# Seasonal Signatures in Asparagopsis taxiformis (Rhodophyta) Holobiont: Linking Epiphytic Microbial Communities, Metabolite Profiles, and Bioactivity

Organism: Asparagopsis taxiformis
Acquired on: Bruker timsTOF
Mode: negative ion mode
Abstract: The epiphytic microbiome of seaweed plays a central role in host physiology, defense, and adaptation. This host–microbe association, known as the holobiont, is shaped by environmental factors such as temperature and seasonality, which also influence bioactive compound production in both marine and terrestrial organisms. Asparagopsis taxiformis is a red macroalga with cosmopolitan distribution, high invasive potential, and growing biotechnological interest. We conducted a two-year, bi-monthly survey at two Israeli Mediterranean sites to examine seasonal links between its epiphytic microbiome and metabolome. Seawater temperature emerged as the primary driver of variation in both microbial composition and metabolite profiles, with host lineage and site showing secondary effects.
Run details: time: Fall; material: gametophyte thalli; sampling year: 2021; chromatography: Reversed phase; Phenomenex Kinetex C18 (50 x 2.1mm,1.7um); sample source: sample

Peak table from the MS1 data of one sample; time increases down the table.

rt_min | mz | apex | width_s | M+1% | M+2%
6.93 | 726.4476 | 4.1e3 | 8 | - | -
6.93 | 792.5769 | 3.6e3 | 11 | - | -
6.93 | 650.7338 | 3.1e3 | 6 | - | -
6.93 | 682.4986 | 2.9e3 | 10 | - | -
6.93 | 646.7383 | 2.8e3 | 6 | - | -
6.93 | 498.6267 | 2.2e3 | 6 | - | -
6.93 | 616.6501 | 1.8e3 | 23 | - | -
6.96 | 496.6298 | 5.7e3 | 8 | - | -
6.96 | 658.6026 | 4.6e3 | 15 | - | -
6.96 | 304.8317 | 4.5e3 | 9 | - | -
6.96 | 306.8297 | 4.2e3 | 8 | - | -
6.96 | 664.5972 | 4.1e3 | 16 | - | -
6.96 | 456.7736 | 3.2e3 | 7 | - | -
6.96 | 490.9566 | 2.8e3 | 10 | - | -
6.96 | 316.8489 | 2.3e3 | 6 | - | -
6.96 | 288.2265 | 1.7e3 | 30 | - | -
6.98 | 580.6909 | 6.2e3 | 8 | - | -
6.98 | 618.6092 | 5.7e3 | 9 | - | -
6.98 | 610.6198 | 5.3e3 | 6 | - | -
6.98 | 584.6873 | 5.2e3 | 8 | - | -
6.98 | 598.6029 | 4.9e3 | 8 | - | -
6.98 | 418.9176 | 4.8e3 | 10 | - | -
6.98 | 318.8470 | 4.6e3 | 8 | - | -
6.98 | 600.6005 | 4.6e3 | 8 | - | -
6.98 | 414.9219 | 4.2e3 | 10 | - | -
6.98 | 328.8312 | 3.6e3 | 12 | - | -
6.98 | 320.8438 | 2.9e3 | 8 | - | -
6.98 | 698.5337 | 2.6e3 | 9 | - | -
6.98 | 458.7721 | 2.6e3 | 8 | - | -
6.98 | 602.5979 | 2.5e3 | 8 | - | -
6.98 | 624.9850 | 2.5e3 | 20 | - | -
6.98 | 622.9856 | 2.3e3 | 28 | - | -
6.98 | 326.8335 | 2.0e3 | 8 | - | -
6.98 | 330.8288 | 1.8e3 | 8 | - | -
7.01 | 309.1738 | 4.8e3 | 6 | - | -
7.01 | 387.8650 | 4.6e3 | 8 | - | -
7.01 | 329.2698 | 4.4e3 | 11 | - | -
7.01 | 389.8632 | 2.5e3 | 6 | - | -
7.01 | 294.9038 | 1.8e3 | 36 | - | -
7.03 | 287.2228 | 6.9e3 | 47 | - | -
7.03 | 340.9394 | 6.2e3 | 11 | - | -
7.03 | 344.9356 | 5.3e3 | 12 | - | -
7.03 | 305.2155 | 3.8e3 | 13 | - | -
7.03 | 790.5786 | 2.9e3 | 11 | - | -
7.03 | 274.1818 | 2.9e3 | 9 | - | -
7.03 | 560.5841 | 2.8e3 | 9 | - | -
7.03 | 794.5765 | 2.1e3 | 10 | - | -
7.03 | 600.5559 | 1.6e3 | 5 | - | -
7.03 | 204.9132 | 1.6e3 | 29 | - | -
7.03 | 788.5784 | 1.2e3 | 7 | - | -
7.05 | 361.1877 | 4.3e3 | 7 | - | -
7.05 | 596.5596 | 2.3e3 | 5 | - | -
7.05 | 562.5847 | 2.3e3 | 8 | - | -
7.05 | 598.5584 | 2.1e3 | 6 | - | -
7.05 | 419.1067 | 1.7e3 | 5 | - | -
7.05 | 564.5828 | 1.5e3 | 5 | - | -
7.07 | 642.5085 | 5.1e3 | 9 | - | -
7.07 | 297.2434 | 3.9e3 | 17 | - | -
7.07 | 640.5109 | 3.6e3 | 9 | - | -
7.07 | 644.5061 | 3.3e3 | 9 | - | -
7.07 | 384.7571 | 2.9e3 | 29 | - | -
7.07 | 782.5587 | 2.5e3 | 9 | - | -
7.07 | 646.5040 | 1.8e3 | 5 | - | -
7.07 | 638.5124 | 1.7e3 | 9 | - | -
7.07 | 786.5562 | 1.7e3 | 5 | - | -
7.07 | 386.7548 | 1.1e3 | 9 | - | -
7.09 | 379.2488 | 6.7e3 | 7 | - | -
7.09 | 804.3583 | 2.9e3 | 5 | - | -
7.09 | 784.5562 | 2.8e3 | 9 | - | -
7.09 | 802.3600 | 2.4e3 | 5 | - | -
7.09 | 298.7573 | 2.3e3 | 21 | - | -
7.09 | 506.9567 | 2.3e3 | 11 | - | -
7.09 | 508.9547 | 2.2e3 | 8 | - | -
7.09 | 364.7486 | 1.8e3 | 62 | - | -
7.11 | 178.8442 | 3.8e3 | 10 | - | -
7.11 | 180.8418 | 3.3e3 | 8 | - | -
7.11 | 670.9718 | 3.1e3 | 18 | - | -
7.11 | 339.2540 | 3.0e3 | 6 | - | -
7.11 | 475.0340 | 2.9e3 | 13 | - | -
7.11 | 296.7594 | 2.4e3 | 24 | - | -
7.11 | 470.7245 | 2.2e3 | 7 | - | -
7.11 | 473.0365 | 1.6e3 | 9 | - | -
7.11 | 748.8790 | 1.2e3 | 10 | - | -
7.13 | 244.8280 | 5.4e3 | 9 | - | -
7.13 | 353.2000 | 3.9e3 | 6 | - | -
7.13 | 444.7941 | 2.9e3 | 10 | - | -
7.13 | 524.7209 | 2.2e3 | 9 | - | -
7.13 | 136.8917 | 1.8e3 | 52 | - | -
7.16 | 682.5101 | 6.7e3 | 9 | - | -
7.16 | 288.8185 | 6.7e3 | 8 | - | -
7.16 | 334.7973 | 6.0e3 | 8 | - | -
7.16 | 674.5160 | 5.3e3 | 8 | - | -
7.16 | 714.4290 | 5.2e3 | 7 | - | -
7.16 | 712.4322 | 5.2e3 | 7 | - | -
7.16 | 442.7958 | 4.1e3 | 9 | - | -
7.16 | 760.4152 | 3.2e3 | 11 | - | -
7.16 | 758.4153 | 2.4e3 | 11 | - | -
7.16 | 762.4166 | 2.1e3 | 11 | - | -
7.16 | 118.9268 | 1.9e3 | 19 | - | -
7.16 | 629.0341 | 1.8e3 | 11 | - | -
